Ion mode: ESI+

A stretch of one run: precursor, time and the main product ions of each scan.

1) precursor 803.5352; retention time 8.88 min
152.143 (7), 175.135 (11), 203.140 (7), 255.223 (8), 307.270 (8), 309.281 (13), 311.287 (12), 354.240 (8), 387.202 (9), 679.729 (7), 724.995 (8), 799.525 (11), 799.600 (17), 800.521 (11), 800.583 (17), 801.040 (14), 801.550 (35), 803.530 (100)

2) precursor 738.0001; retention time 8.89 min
91.056 (15), 133.087 (20), 300.063 (20), 307.256 (29), 309.277 (53), 310.278 (15), 336.182 (16), 451.245 (16), 489.822 (16), 503.105 (16), 556.420 (16), 709.832 (17), 724.588 (23), 734.501 (26), 735.498 (33), 735.979 (25), 736.136 (24), 737.996 (100)

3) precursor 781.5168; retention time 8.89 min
177.114 (15), 187.143 (7), 253.194 (7), 307.265 (11), 309.282 (24), 401.215 (8), 438.316 (8), 489.172 (7), 699.454 (12), 777.551 (11), 777.854 (8), 778.524 (9), 779.015 (12), 779.517 (10), 779.562 (21), 779.627 (11), 780.001 (7), 781.522 (100)

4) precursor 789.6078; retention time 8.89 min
175.131 (9), 190.900 (6), 212.136 (7), 283.268 (9), 323.258 (5), 377.268 (5), 409.287 (6), 503.372 (5), 679.472 (5), 785.551 (10), 786.015 (6), 786.505 (10), 786.605 (9), 787.438 (5), 787.487 (9), 787.571 (24), 788.008 (8), 789.604 (100)

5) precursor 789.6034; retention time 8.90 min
115.083 (5), 171.103 (5), 244.165 (10), 309.277 (5), 416.271 (6), 495.308 (5), 623.464 (6), 702.478 (5), 704.503 (5), 738.988 (5), 757.519 (4), 785.576 (10), 786.533 (9), 786.584 (5), 787.007 (10), 787.509 (9), 787.593 (34), 789.604 (100)

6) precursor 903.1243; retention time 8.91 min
179.068 (10), 215.141 (17), 283.263 (19), 325.262 (10), 437.241 (11), 525.608 (10), 615.468 (11), 617.463 (13), 635.475 (11), 825.036 (13), 841.563 (10), 872.634 (10), 899.623 (17), 900.580 (12), 901.073 (15), 901.138 (14), 901.612 (54), 903.123 (100)

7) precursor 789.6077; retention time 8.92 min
101.097 (3), 117.093 (8), 186.121 (4), 234.181 (3), 304.212 (3), 323.258 (3), 347.184 (3), 621.469 (4), 623.464 (4), 703.975 (3), 785.544 (6), 785.579 (6), 786.543 (7), 786.594 (4), 786.997 (3), 787.586 (18), 788.035 (4), 789.604 (100)

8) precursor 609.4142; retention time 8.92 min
206.980 (35), 230.103 (37), 253.184 (35), 264.269 (40), 270.231 (43), 273.696 (35), 285.132 (35), 293.135 (43), 308.156 (51), 321.241 (38), 363.200 (42), 383.310 (43), 387.419 (40), 530.333 (37), 563.370 (40), 594.087 (43), 607.424 (100), 607.470 (88)

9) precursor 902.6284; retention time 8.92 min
311.296 (40), 503.330 (39), 563.365 (43), 629.382 (52), 736.004 (41), 737.955 (39), 807.507 (38), 817.525 (37), 818.011 (47), 821.587 (43), 898.594 (100), 898.663 (49), 899.572 (71), 899.637 (77), 900.497 (45), 900.595 (54), 900.674 (84), 901.083 (41)

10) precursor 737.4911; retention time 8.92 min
133.083 (9), 135.116 (8), 175.098 (8), 187.106 (8), 307.270 (16), 309.275 (14), 309.305 (9), 386.144 (11), 497.372 (11), 570.378 (8), 570.809 (8), 609.401 (8), 678.775 (11), 733.781 (9), 733.997 (10), 734.462 (9), 735.510 (40), 737.494 (100)

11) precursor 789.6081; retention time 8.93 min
107.092 (3), 117.093 (4), 195.152 (3), 351.228 (3), 561.401 (3), 623.470 (6), 703.468 (3), 706.472 (3), 709.487 (3), 784.873 (3), 785.542 (3), 785.591 (3), 786.000 (3), 786.489 (4), 786.562 (4), 787.009 (7), 787.586 (15), 789.609 (100)

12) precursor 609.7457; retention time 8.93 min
111.083 (8), 174.072 (6), 180.075 (6), 189.164 (6), 240.879 (6), 244.168 (6), 262.261 (7), 273.183 (9), 283.288 (7), 353.272 (6), 355.233 (6), 394.285 (7), 395.377 (8), 558.701 (6), 606.274 (8), 606.884 (10), 607.443 (8), 609.747 (100)

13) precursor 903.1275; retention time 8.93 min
215.131 (6), 323.282 (7), 325.274 (6), 358.036 (5), 497.353 (5), 748.948 (6), 819.015 (5), 825.035 (8), 827.052 (7), 842.575 (6), 898.907 (9), 899.594 (14), 899.684 (6), 899.736 (7), 900.542 (6), 900.610 (17), 900.680 (9), 903.120 (100)

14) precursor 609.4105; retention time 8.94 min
109.095 (6), 123.107 (5), 158.088 (4), 166.129 (5), 202.141 (4), 204.149 (5), 244.163 (8), 247.834 (5), 349.696 (4), 387.221 (5), 436.247 (4), 588.534 (9), 589.527 (5), 606.390 (7), 606.928 (6), 607.414 (6), 607.901 (9), 609.411 (100)

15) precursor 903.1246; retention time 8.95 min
117.093 (6), 283.277 (5), 307.230 (5), 401.293 (5), 640.935 (5), 681.392 (6), 736.490 (6), 824.515 (5), 828.223 (6), 873.298 (6), 882.368 (5), 891.520 (5), 899.600 (14), 899.694 (14), 900.627 (8), 901.129 (12), 901.590 (27), 903.117 (100)

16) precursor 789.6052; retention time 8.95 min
175.135 (7), 186.122 (4), 225.121 (4), 246.161 (4), 305.980 (4), 309.277 (7), 480.244 (4), 485.331 (4), 503.297 (5), 621.450 (4), 676.698 (4), 785.564 (4), 786.533 (4), 786.609 (8), 787.534 (8), 787.584 (22), 788.019 (4), 789.605 (100)

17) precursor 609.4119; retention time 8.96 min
137.105 (4), 139.072 (4), 144.100 (5), 175.129 (7), 205.202 (5), 243.151 (5), 268.183 (4), 307.254 (4), 439.236 (4), 477.324 (4), 575.614 (6), 588.552 (6), 591.564 (4), 604.320 (4), 606.430 (4), 606.914 (4), 607.443 (11), 609.417 (100)

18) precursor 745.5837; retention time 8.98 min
115.074 (5), 199.143 (6), 215.142 (5), 295.155 (5), 307.269 (5), 309.282 (8), 319.765 (5), 579.436 (6), 692.120 (5), 740.773 (6), 741.521 (5), 741.588 (7), 743.004 (6), 743.472 (7), 743.565 (34), 743.984 (5), 744.051 (10), 745.581 (100)

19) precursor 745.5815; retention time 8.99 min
283.262 (2), 309.288 (2), 311.299 (3), 323.260 (5), 442.214 (2), 582.013 (3), 594.742 (3), 671.877 (2), 692.967 (2), 712.625 (3), 714.448 (3), 742.502 (6), 742.578 (5), 742.996 (3), 743.492 (9), 743.563 (24), 743.999 (6), 745.580 (100)

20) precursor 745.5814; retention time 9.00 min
167.050 (2), 309.276 (2), 323.234 (2), 405.152 (2), 461.244 (2), 518.437 (2), 522.799 (2), 666.487 (2), 683.963 (2), 742.013 (5), 742.508 (3), 742.609 (3), 742.808 (2), 743.366 (3), 743.464 (3), 743.562 (18), 743.978 (2), 745.581 (100)

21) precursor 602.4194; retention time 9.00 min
81.031 (6), 157.100 (6), 186.123 (10), 203.141 (5), 215.140 (6), 244.172 (7), 411.361 (100), 412.369 (57), 412.407 (5), 413.373 (8), 428.280 (5), 467.294 (5), 554.360 (5), 583.411 (7), 599.415 (6), 599.719 (5), 600.481 (6), 602.411 (7)

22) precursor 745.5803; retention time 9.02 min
117.091 (2), 191.178 (2), 196.138 (2), 232.082 (2), 236.047 (2), 266.176 (2), 276.145 (2), 284.253 (2), 343.257 (2), 590.079 (2), 684.484 (2), 741.581 (2), 742.545 (5), 743.348 (2), 743.444 (3), 743.568 (15), 743.967 (4), 745.578 (100)

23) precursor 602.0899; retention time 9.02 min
81.032 (4), 155.090 (5), 157.108 (4), 186.121 (4), 245.982 (4), 267.173 (4), 285.849 (4), 313.193 (5), 317.170 (4), 350.707 (4), 411.362 (100), 412.366 (35), 496.330 (5), 553.378 (4), 554.379 (5), 599.736 (5), 600.420 (5), 600.494 (5)

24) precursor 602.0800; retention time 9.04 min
115.072 (10), 117.091 (20), 157.098 (15), 181.172 (10), 209.134 (11), 248.163 (13), 313.199 (13), 319.168 (9), 342.732 (10), 382.273 (10), 411.364 (100), 412.367 (20), 458.296 (11), 582.403 (10), 583.370 (11), 599.419 (14), 599.730 (14), 600.413 (10)

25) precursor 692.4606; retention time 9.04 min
107.963 (16), 190.904 (17), 219.113 (17), 246.067 (17), 257.160 (15), 284.831 (20), 285.285 (16), 309.279 (40), 323.271 (15), 359.799 (14), 422.439 (15), 512.682 (21), 637.775 (16), 647.677 (21), 689.475 (35), 689.518 (45), 690.467 (22), 692.462 (100)

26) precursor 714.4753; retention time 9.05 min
119.088 (38), 243.175 (49), 283.266 (58), 307.268 (44), 309.279 (62), 311.297 (39), 330.977 (52), 456.817 (47), 590.927 (47), 648.584 (49), 710.464 (75), 711.510 (100), 711.592 (48), 711.976 (68), 712.151 (51), 712.450 (53), 712.514 (84), 712.706 (39)

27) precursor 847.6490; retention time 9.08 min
291.217 (5), 309.277 (7), 401.234 (5), 765.495 (4), 766.498 (7), 768.488 (5), 843.544 (6), 843.585 (8), 843.646 (5), 843.862 (5), 844.051 (6), 844.563 (9), 845.011 (5), 845.057 (9), 845.548 (11), 845.624 (20), 846.073 (6), 847.648 (100)

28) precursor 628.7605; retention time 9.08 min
81.030 (10), 97.102 (10), 117.091 (11), 175.132 (9), 183.214 (10), 189.128 (9), 190.902 (17), 212.096 (8), 212.114 (8), 215.084 (9), 349.162 (8), 359.215 (10), 458.985 (12), 562.468 (9), 625.474 (13), 626.433 (16), 626.635 (8), 628.758 (100)

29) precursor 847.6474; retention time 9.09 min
311.286 (4), 351.224 (6), 597.381 (4), 720.095 (4), 760.510 (8), 762.002 (4), 785.045 (5), 811.628 (5), 834.720 (4), 841.579 (5), 841.675 (6), 843.622 (4), 843.682 (6), 844.044 (5), 844.593 (5), 845.041 (7), 845.622 (21), 847.657 (100)

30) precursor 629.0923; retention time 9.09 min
133.086 (11), 205.083 (10), 220.135 (10), 223.087 (11), 244.165 (12), 247.825 (13), 253.107 (11), 313.191 (10), 393.347 (11), 503.352 (12), 576.387 (10), 626.037 (10), 626.420 (32), 626.477 (13), 626.509 (13), 626.925 (18), 627.437 (14), 629.093 (100)

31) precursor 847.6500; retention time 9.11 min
283.267 (3), 294.183 (4), 332.077 (4), 545.330 (4), 587.374 (4), 718.938 (4), 760.000 (8), 762.019 (4), 766.015 (5), 766.510 (5), 768.495 (3), 843.558 (8), 844.550 (5), 844.601 (4), 845.039 (11), 845.577 (14), 845.631 (18), 847.647 (100)

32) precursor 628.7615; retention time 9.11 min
87.045 (56), 98.104 (58), 108.086 (100), 113.052 (50), 117.091 (50), 147.120 (50), 166.118 (50), 190.907 (72), 245.097 (60), 317.165 (82), 401.277 (58), 495.337 (58), 508.362 (60), 545.862 (52), 599.378 (66), 599.722 (68), 625.030 (60), 626.442 (100)

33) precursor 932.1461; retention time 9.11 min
157.130 (6), 176.118 (5), 195.136 (4), 268.106 (5), 329.169 (6), 351.171 (5), 680.094 (4), 690.365 (4), 763.542 (6), 909.802 (4), 927.610 (7), 928.615 (5), 929.599 (8), 929.640 (9), 929.677 (14), 930.553 (4), 930.601 (7), 932.142 (100)

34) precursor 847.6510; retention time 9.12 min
181.085 (6), 215.124 (4), 220.134 (4), 309.168 (4), 309.281 (8), 317.236 (6), 779.521 (5), 799.498 (4), 835.542 (4), 843.639 (7), 844.036 (5), 844.401 (4), 844.578 (7), 845.284 (4), 845.579 (9), 845.620 (13), 846.107 (6), 847.652 (100)

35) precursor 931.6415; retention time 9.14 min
227.097 (5), 271.155 (5), 331.224 (7), 467.811 (5), 586.359 (5), 645.400 (8), 748.400 (5), 804.877 (6), 848.575 (9), 849.545 (7), 853.068 (5), 927.564 (5), 927.616 (9), 927.702 (5), 929.152 (7), 929.655 (17), 929.719 (8), 931.641 (100)

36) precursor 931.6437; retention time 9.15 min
311.306 (4), 340.735 (4), 363.908 (4), 491.114 (3), 613.406 (3), 678.463 (4), 735.503 (4), 787.569 (4), 796.556 (4), 844.432 (4), 846.084 (7), 847.547 (7), 927.695 (4), 928.291 (4), 928.822 (5), 929.129 (8), 929.645 (13), 931.643 (100)

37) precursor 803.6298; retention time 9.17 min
247.832 (4), 291.268 (4), 299.095 (5), 401.885 (4), 458.310 (4), 467.130 (4), 503.327 (4), 720.480 (4), 760.509 (4), 799.548 (4), 800.016 (4), 800.510 (6), 800.567 (5), 801.017 (5), 801.511 (9), 801.611 (18), 802.050 (4), 803.625 (100)

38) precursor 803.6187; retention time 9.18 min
137.108 (4), 195.148 (3), 216.143 (4), 325.282 (5), 342.204 (3), 423.232 (3), 476.328 (3), 485.327 (3), 578.842 (3), 679.509 (3), 800.013 (3), 800.054 (3), 800.526 (14), 801.018 (6), 801.500 (8), 801.563 (17), 801.602 (27), 803.621 (100)

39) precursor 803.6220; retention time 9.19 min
157.119 (3), 190.900 (2), 232.113 (2), 253.847 (2), 309.275 (3), 311.296 (2), 324.270 (2), 541.453 (2), 714.624 (2), 718.480 (2), 764.339 (2), 799.503 (3), 799.602 (3), 800.024 (3), 800.523 (4), 801.038 (4), 801.595 (14), 803.622 (100)

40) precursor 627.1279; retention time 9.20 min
166.964 (7), 204.967 (6), 212.915 (6), 215.133 (6), 279.199 (6), 287.946 (8), 331.958 (8), 478.001 (10), 542.029 (7), 621.445 (7), 622.033 (12), 622.080 (7), 623.019 (9), 624.032 (100), 624.454 (7), 624.970 (6), 625.031 (14), 625.429 (12)

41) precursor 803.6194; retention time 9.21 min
140.088 (2), 185.111 (2), 186.123 (5), 206.139 (3), 222.200 (2), 307.256 (2), 355.090 (2), 527.336 (2), 780.332 (3), 793.180 (2), 799.542 (2), 800.500 (4), 800.599 (2), 800.652 (3), 801.336 (2), 801.523 (7), 801.603 (11), 803.625 (100)

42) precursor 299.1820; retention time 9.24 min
98.096 (9), 111.116 (10), 149.132 (6), 150.092 (5), 151.148 (8), 189.051 (6), 208.099 (5), 240.130 (8), 284.174 (8), 297.128 (8), 297.169 (7), 299.184 (100)

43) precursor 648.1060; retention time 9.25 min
117.089 (13), 129.021 (13), 186.127 (12), 211.094 (13), 217.157 (21), 271.158 (15), 283.319 (13), 285.850 (13), 302.913 (12), 337.195 (13), 465.037 (17), 568.614 (18), 644.470 (14), 644.948 (15), 645.463 (56), 646.399 (15), 646.480 (17), 648.101 (100)

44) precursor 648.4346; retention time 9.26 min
97.064 (8), 113.130 (7), 158.964 (9), 176.133 (13), 183.203 (9), 232.017 (8), 283.262 (9), 293.240 (8), 297.175 (9), 357.292 (9), 518.014 (12), 596.967 (10), 632.241 (8), 645.426 (22), 645.506 (13), 646.439 (9), 646.470 (9), 648.437 (100)

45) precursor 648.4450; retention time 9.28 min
101.092 (14), 205.095 (12), 213.002 (9), 215.145 (10), 243.158 (9), 249.214 (7), 377.203 (8), 412.721 (7), 428.098 (8), 603.728 (8), 609.326 (9), 621.424 (8), 632.452 (8), 644.960 (12), 645.445 (12), 645.973 (7), 646.473 (11), 648.442 (100)

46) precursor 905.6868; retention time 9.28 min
101.096 (4), 244.166 (6), 284.272 (4), 317.892 (4), 325.288 (5), 348.792 (5), 723.931 (4), 730.196 (5), 742.452 (5), 760.030 (7), 823.966 (4), 881.605 (4), 885.504 (4), 892.124 (4), 901.737 (4), 903.101 (5), 903.673 (12), 905.688 (100)

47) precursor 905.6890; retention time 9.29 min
101.060 (5), 108.086 (10), 175.126 (6), 307.261 (5), 323.128 (5), 444.303 (5), 626.259 (5), 737.510 (8), 738.497 (7), 835.008 (6), 839.045 (6), 875.204 (5), 902.699 (6), 903.653 (9), 903.689 (9), 903.739 (7), 904.024 (8), 905.693 (100)

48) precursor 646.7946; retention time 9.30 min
131.076 (62), 147.117 (55), 157.101 (55), 213.107 (60), 244.163 (45), 257.152 (74), 388.278 (59), 433.380 (75), 447.298 (43), 456.340 (83), 478.953 (57), 553.498 (51), 629.423 (64), 640.671 (47), 644.008 (59), 644.408 (79), 644.448 (100), 644.944 (62)

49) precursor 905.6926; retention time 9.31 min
99.087 (5), 207.149 (5), 293.208 (7), 733.938 (5), 736.461 (5), 738.029 (5), 825.542 (5), 826.761 (5), 871.546 (5), 874.631 (5), 899.547 (5), 901.664 (5), 902.642 (5), 903.114 (6), 903.480 (5), 903.606 (7), 903.682 (12), 905.686 (100)

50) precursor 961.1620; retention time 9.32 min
83.049 (6), 117.090 (6), 132.989 (7), 214.116 (6), 255.250 (6), 319.232 (6), 633.850 (6), 678.401 (6), 690.469 (6), 693.499 (6), 816.556 (7), 838.044 (6), 920.893 (7), 958.140 (7), 958.712 (11), 959.139 (8), 959.659 (16), 961.164 (100)

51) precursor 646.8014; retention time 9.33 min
157.104 (55), 163.152 (51), 231.162 (55), 307.196 (82), 311.318 (82), 380.244 (80), 387.225 (67), 393.299 (53), 486.723 (76), 542.030 (98), 556.994 (100), 583.343 (55), 643.458 (92), 643.959 (53), 644.443 (61), 644.953 (55), 645.007 (78), 645.101 (59)

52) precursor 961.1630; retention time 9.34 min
101.059 (6), 274.930 (8), 290.211 (5), 311.290 (8), 331.043 (7), 400.124 (5), 469.728 (7), 498.883 (5), 877.553 (7), 879.079 (6), 879.599 (7), 946.534 (7), 958.152 (7), 958.206 (7), 958.681 (5), 959.123 (11), 959.662 (22), 961.169 (100)

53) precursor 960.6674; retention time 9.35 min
141.082 (5), 309.279 (6), 464.404 (5), 553.323 (4), 564.382 (5), 737.499 (5), 737.560 (5), 798.415 (5), 840.550 (5), 869.077 (5), 874.591 (7), 906.110 (5), 919.299 (5), 956.707 (5), 957.539 (5), 958.175 (9), 958.642 (10), 960.665 (100)

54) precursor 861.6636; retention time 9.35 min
176.117 (7), 179.105 (7), 190.902 (11), 208.133 (5), 254.138 (7), 274.279 (6), 307.276 (5), 366.001 (6), 401.675 (5), 504.365 (6), 735.471 (5), 753.477 (6), 779.550 (6), 803.229 (8), 858.569 (8), 858.664 (7), 859.637 (19), 861.665 (100)

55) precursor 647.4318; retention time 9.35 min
80.949 (46), 166.131 (59), 184.894 (46), 228.141 (61), 243.212 (44), 247.840 (47), 291.216 (64), 313.207 (54), 380.247 (41), 444.354 (50), 487.816 (53), 544.376 (44), 591.426 (47), 619.408 (47), 629.152 (57), 643.515 (54), 645.446 (99), 645.488 (100)

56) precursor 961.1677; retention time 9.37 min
333.223 (5), 531.696 (7), 622.926 (6), 652.162 (5), 790.363 (5), 790.750 (6), 928.067 (7), 957.197 (6), 957.607 (6), 957.692 (7), 958.127 (10), 958.554 (8), 958.663 (6), 958.761 (7), 959.200 (8), 959.590 (9), 959.652 (9), 961.170 (100)

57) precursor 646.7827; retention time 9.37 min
115.070 (100), 166.137 (57), 175.116 (45), 233.167 (43), 237.113 (42), 273.199 (51), 277.181 (48), 375.027 (40), 418.337 (43), 493.286 (40), 503.307 (54), 588.271 (43), 607.699 (43), 611.943 (48), 643.369 (55), 644.012 (40), 644.101 (52), 644.963 (43)

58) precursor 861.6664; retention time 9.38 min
99.081 (3), 171.143 (3), 233.174 (5), 358.810 (5), 444.280 (3), 803.218 (5), 805.871 (3), 816.705 (4), 819.029 (3), 849.570 (3), 857.545 (5), 857.614 (3), 858.582 (6), 858.633 (6), 859.057 (4), 859.642 (14), 860.073 (5), 861.662 (100)

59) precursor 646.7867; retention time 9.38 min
186.128 (100), 191.901 (44), 207.779 (49), 222.987 (46), 228.151 (49), 244.162 (46), 273.190 (49), 308.813 (59), 373.245 (59), 401.855 (47), 413.024 (44), 570.328 (51), 612.342 (53), 643.226 (41), 643.426 (60), 643.921 (60), 644.481 (90), 645.036 (51)

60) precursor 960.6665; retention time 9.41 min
149.987 (10), 217.097 (10), 305.152 (10), 505.353 (11), 563.380 (12), 679.904 (12), 777.523 (11), 790.006 (10), 795.555 (11), 825.546 (12), 870.200 (10), 882.560 (9), 884.063 (11), 954.895 (10), 956.578 (11), 958.196 (12), 958.694 (13), 960.663 (100)

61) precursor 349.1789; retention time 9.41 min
141.088 (61), 147.969 (72), 181.161 (53), 237.074 (53), 241.923 (100), 251.188 (72), 263.125 (64), 289.093 (72), 310.206 (44), 331.133 (64), 347.104 (64)

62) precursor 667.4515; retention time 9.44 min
123.123 (12), 133.083 (12), 165.119 (11), 229.153 (10), 266.100 (12), 311.296 (16), 329.164 (12), 411.282 (12), 440.206 (11), 495.997 (11), 499.267 (11), 550.390 (12), 664.465 (23), 664.952 (11), 665.446 (14), 665.542 (13), 665.576 (16), 667.457 (100)

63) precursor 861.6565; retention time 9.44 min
115.084 (6), 193.149 (6), 215.966 (5), 237.089 (6), 258.888 (5), 331.185 (5), 411.280 (5), 503.324 (5), 780.534 (7), 791.883 (5), 814.552 (6), 831.202 (5), 858.671 (8), 859.084 (12), 859.474 (5), 859.569 (12), 859.656 (8), 861.663 (100)

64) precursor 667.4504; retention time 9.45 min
163.021 (7), 244.166 (8), 272.171 (9), 287.116 (7), 307.202 (7), 316.195 (8), 351.236 (7), 370.971 (7), 452.724 (7), 483.035 (7), 503.325 (8), 581.385 (7), 608.936 (8), 652.560 (7), 664.461 (12), 665.458 (14), 665.513 (10), 667.453 (100)

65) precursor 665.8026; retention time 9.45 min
81.069 (54), 173.117 (58), 186.119 (62), 297.182 (52), 297.838 (73), 306.214 (69), 414.227 (54), 442.982 (65), 447.287 (52), 450.183 (52), 504.257 (56), 605.352 (52), 638.338 (58), 641.624 (92), 662.294 (83), 662.470 (71), 663.414 (77), 663.469 (100)

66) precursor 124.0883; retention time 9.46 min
83.061 (4), 124.086 (100)

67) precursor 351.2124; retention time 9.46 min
111.114 (7), 137.058 (4), 193.121 (5), 233.108 (4), 239.090 (3), 261.113 (4), 293.104 (4), 295.296 (3), 305.199 (4), 349.027 (5), 349.179 (100), 351.213 (38)

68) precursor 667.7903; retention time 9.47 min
85.103 (4), 117.089 (6), 133.088 (4), 190.894 (5), 247.828 (7), 268.167 (7), 301.202 (4), 309.235 (5), 460.295 (5), 655.796 (5), 660.158 (4), 665.059 (4), 665.124 (4), 665.473 (7), 665.935 (4), 665.981 (4), 666.116 (8), 667.786 (100)

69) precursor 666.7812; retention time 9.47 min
143.173 (19), 185.113 (23), 191.912 (20), 276.174 (17), 329.190 (17), 331.236 (22), 380.755 (36), 467.306 (19), 495.261 (19), 512.459 (17), 535.341 (19), 641.328 (19), 648.107 (26), 663.469 (51), 664.463 (23), 664.933 (18), 664.978 (22), 666.778 (100)

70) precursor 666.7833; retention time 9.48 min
100.083 (25), 175.135 (29), 186.131 (27), 244.164 (25), 247.983 (27), 262.136 (31), 273.863 (29), 350.219 (27), 371.249 (31), 608.406 (35), 642.135 (36), 647.484 (26), 663.097 (27), 663.475 (100), 664.122 (25), 664.468 (50), 665.118 (27), 666.781 (75)

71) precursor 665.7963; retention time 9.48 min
137.106 (26), 212.099 (28), 231.200 (28), 287.185 (37), 313.199 (25), 325.223 (36), 327.084 (38), 334.909 (26), 429.191 (33), 434.073 (31), 644.392 (28), 658.741 (30), 660.804 (27), 662.783 (45), 662.930 (27), 663.412 (25), 663.469 (100), 663.642 (38)

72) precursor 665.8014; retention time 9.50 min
169.195 (59), 215.142 (68), 221.118 (61), 227.808 (82), 229.158 (75), 249.127 (61), 258.161 (57), 301.689 (80), 312.293 (91), 383.144 (100), 482.016 (68), 588.430 (64), 608.401 (61), 652.050 (75), 659.163 (68), 662.781 (59), 663.467 (95), 665.811 (68)

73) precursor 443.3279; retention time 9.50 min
81.068 (96), 95.093 (57), 109.101 (41), 137.053 (44), 149.107 (54), 182.092 (67), 186.116 (44), 239.086 (33), 243.150 (61), 317.016 (41), 353.179 (46), 360.135 (39), 389.228 (30), 413.234 (37), 441.153 (43), 441.311 (100)

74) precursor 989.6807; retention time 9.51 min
89.059 (7), 99.080 (7), 107.061 (7), 607.383 (8), 636.429 (8), 677.929 (7), 714.077 (9), 736.481 (8), 757.972 (7), 823.526 (7), 907.512 (8), 910.147 (7), 983.579 (8), 984.962 (11), 985.626 (10), 985.688 (8), 986.632 (14), 989.682 (100)
